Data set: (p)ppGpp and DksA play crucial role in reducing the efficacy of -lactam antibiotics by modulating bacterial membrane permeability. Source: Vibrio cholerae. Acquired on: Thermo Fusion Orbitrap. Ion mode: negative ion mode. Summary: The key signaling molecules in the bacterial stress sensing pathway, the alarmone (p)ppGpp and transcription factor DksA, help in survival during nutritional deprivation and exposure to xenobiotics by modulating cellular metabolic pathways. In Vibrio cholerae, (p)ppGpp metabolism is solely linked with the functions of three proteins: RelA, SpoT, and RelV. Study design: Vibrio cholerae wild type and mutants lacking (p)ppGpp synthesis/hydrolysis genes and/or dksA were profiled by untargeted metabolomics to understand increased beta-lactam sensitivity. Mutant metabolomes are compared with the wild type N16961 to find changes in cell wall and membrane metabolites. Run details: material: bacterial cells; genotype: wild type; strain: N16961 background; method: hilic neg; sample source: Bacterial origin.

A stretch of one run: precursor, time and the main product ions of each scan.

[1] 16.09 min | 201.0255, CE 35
strong (>30%): 59.014
medium (5-30%): 60.067 61.922 80.034 150.809

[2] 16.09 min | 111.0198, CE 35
strong (>30%): 72.076 75.985 91.044 111.019

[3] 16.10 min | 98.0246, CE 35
strong (>30%): 51.097 56.668 57.452 69.340 78.446 83.086

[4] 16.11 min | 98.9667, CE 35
strong (>30%): 51.131 59.013 60.993 65.198 65.245 74.544 78.709

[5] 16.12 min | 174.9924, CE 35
strong (>30%): 59.013
medium (5-30%): 51.187 51.191 52.519 52.791 55.511 108.530 130.993

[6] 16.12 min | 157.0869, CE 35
strong (>30%): 59.014

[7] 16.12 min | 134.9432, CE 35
strong (>30%): 53.377 54.601 55.572 67.135 70.777 74.189 75.296 84.599 99.925

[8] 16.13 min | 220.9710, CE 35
strong (>30%): 59.013 148.053 166.983 205.123

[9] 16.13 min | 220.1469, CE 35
strong (>30%): 205.123 220.146
medium (5-30%): 59.013 109.934 148.052 149.999 150.006 196.246

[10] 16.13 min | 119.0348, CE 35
strong (>30%): 59.014

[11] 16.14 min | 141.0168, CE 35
strong (>30%): 59.014
weak (<5%): 78.918

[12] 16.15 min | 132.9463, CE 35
strong (>30%): 59.014
medium (5-30%): 52.512 52.664 71.013 71.824 117.115 129.460
